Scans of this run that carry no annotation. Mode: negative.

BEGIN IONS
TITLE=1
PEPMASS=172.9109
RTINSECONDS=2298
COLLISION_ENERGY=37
75.0089 100
154.9480 38
END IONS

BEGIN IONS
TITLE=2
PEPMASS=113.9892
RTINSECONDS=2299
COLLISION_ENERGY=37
51.0742 100
53.0167 92
65.7343 74
102.1878 90
END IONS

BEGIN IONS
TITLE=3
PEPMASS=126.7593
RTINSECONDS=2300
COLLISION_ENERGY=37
126.9054 100
END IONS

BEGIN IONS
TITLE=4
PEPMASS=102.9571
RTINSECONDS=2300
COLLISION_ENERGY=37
50.5012 100
51.5770 98
71.4491 97
77.1443 100
END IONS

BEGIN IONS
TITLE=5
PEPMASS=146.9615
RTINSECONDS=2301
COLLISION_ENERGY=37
53.2321 38
55.4869 36
60.7772 40
72.0692 100
84.6286 39
104.4974 37
127.0686 37
END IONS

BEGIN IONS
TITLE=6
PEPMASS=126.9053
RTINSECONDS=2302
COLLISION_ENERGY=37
126.9054 100
127.0490 1
END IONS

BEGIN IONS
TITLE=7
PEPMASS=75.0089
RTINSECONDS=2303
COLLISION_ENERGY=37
72.9932 8
75.0090 100
END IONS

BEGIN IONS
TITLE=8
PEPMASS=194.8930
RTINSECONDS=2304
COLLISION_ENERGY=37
72.1279 4
126.9054 100
END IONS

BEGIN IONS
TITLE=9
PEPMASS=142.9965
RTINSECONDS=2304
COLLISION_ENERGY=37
71.4697 37
75.0090 100
77.0889 8
98.5779 7
END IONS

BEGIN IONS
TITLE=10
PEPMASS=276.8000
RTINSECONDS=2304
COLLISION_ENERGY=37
126.9054 100
276.8000 81
END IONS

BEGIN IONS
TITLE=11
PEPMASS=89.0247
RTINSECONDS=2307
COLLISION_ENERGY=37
64.1650 15
81.9538 15
89.0247 100
END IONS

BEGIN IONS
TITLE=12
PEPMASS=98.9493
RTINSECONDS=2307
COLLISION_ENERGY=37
58.5653 2
62.7447 3
63.5789 3
71.7262 4
71.7296 8
74.1472 2
78.2767 3
82.9544 11
96.0355 2
98.9494 100
END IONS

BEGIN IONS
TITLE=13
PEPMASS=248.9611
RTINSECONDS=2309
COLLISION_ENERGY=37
51.8662 9
57.3656 9
71.8471 9
95.4374 9
110.1908 10
112.9859 100
124.4112 10
226.0309 9
END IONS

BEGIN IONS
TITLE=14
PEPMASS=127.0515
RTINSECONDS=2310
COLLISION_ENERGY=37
126.9054 100
127.0516 1
END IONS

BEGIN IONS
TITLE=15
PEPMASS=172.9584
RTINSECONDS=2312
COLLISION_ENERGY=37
75.0089 100
145.7994 3
154.9479 54
172.9583 6
END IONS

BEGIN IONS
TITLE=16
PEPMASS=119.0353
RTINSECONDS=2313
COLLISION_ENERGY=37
53.6570 89
54.3704 89
57.6498 99
72.9934 100
91.0428 93
END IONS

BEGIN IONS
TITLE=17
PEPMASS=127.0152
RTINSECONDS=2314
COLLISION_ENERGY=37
126.9055 100
END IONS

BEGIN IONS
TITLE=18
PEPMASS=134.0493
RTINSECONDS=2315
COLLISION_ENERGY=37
56.9682 8
74.7039 7
101.6264 8
107.0366 33
114.6215 7
134.0479 100
END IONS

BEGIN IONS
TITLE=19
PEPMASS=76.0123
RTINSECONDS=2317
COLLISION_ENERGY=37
76.0124 100
END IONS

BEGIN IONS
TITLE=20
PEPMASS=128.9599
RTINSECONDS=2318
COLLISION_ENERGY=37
51.6332 75
53.0010 86
73.2578 74
74.1795 79
88.8833 100
END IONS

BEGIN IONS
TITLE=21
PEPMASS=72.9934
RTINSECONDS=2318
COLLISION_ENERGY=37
72.9932 100
END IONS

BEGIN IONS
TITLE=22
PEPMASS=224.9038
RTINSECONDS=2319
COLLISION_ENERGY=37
126.9053 100
END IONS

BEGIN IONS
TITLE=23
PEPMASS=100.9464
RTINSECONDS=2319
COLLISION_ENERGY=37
59.8217 8
70.9547 69
96.5148 9
100.9464 100
END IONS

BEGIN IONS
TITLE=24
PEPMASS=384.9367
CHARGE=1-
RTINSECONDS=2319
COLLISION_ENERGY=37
91.1125 23
96.0332 24
112.9859 100
164.9286 24
295.2524 27
350.7175 26
END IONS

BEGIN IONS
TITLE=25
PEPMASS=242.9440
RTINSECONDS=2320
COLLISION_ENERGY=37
85.9107 5
118.9667 11
146.9615 53
174.9568 100
197.2375 5
198.8858 5
END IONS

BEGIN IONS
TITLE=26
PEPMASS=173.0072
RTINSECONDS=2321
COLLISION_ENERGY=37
75.0089 100
154.9477 35
END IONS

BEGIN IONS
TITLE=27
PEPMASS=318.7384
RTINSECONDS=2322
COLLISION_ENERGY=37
126.9056 39
166.0424 6
193.8162 5
318.7394 100
END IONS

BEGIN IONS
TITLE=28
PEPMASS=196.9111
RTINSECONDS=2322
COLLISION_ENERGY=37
87.1376 6
92.2662 5
117.9018 5
125.3306 6
126.9055 100
140.5306 6
183.6693 6
196.9116 11
END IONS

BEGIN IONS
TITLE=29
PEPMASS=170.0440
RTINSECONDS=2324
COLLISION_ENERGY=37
53.5478 11
55.3175 12
71.0039 58
97.3824 17
100.4785 10
102.0562 100
105.4621 10
118.2887 10
120.5390 12
126.7612 10
END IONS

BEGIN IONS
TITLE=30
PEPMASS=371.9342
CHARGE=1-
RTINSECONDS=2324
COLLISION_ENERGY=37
52.7938 48
67.3155 45
71.2060 44
101.9906 49
102.5384 47
107.2580 41
116.0727 44
125.4219 44
126.9054 100
145.2006 41
155.3714 58
167.5018 48
236.5794 47
END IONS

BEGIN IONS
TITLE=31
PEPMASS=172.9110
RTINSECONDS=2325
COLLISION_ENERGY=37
75.0090 100
154.9482 51
END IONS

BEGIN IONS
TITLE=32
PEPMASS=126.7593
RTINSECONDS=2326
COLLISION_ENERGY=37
126.9054 100
END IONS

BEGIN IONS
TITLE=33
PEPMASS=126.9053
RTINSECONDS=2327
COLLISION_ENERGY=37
126.9053 100
END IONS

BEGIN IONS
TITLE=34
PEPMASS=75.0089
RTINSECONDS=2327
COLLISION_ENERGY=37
72.9933 7
75.0089 100
END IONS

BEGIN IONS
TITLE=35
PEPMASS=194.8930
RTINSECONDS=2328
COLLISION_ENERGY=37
126.9054 100
END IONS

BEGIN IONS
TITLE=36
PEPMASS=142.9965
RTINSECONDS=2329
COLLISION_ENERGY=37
63.2034 9
68.3661 9
71.2416 55
75.0091 100
86.0705 9
97.3819 11
124.8439 11
END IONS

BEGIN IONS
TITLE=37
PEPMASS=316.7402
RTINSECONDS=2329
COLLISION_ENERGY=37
112.9859 16
126.9055 28
213.1487 2
316.7402 100
END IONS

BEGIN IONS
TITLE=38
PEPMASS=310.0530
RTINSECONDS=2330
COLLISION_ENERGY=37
72.0704 96
102.0562 100
126.0932 41
170.0448 63
174.0773 71
208.1260 43
243.8053 47
258.8736 40
296.2410 46
END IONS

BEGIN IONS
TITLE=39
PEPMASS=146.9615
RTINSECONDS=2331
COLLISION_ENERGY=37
90.1350 100
105.5138 91
END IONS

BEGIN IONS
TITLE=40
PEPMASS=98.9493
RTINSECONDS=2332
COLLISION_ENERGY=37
53.2882 3
57.5280 2
68.2914 2
71.7255 3
71.7291 11
80.6899 2
80.7697 2
91.1277 2
98.9493 100
END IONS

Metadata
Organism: Mus musculus
Instrument: Thermo Q Exactive Plus Orbitrap
Material: primary hepatocytes
Genotype: wild type
Time: 60 min after glutamine
Treatment: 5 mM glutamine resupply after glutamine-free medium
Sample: chromatography: Other; HILICpak VT50 2D column (150 mm x 2.0 mm, 5 µm particle size, Shodex, Japan)
Data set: GLS2KO vs WT mouse hepatocytes
Repository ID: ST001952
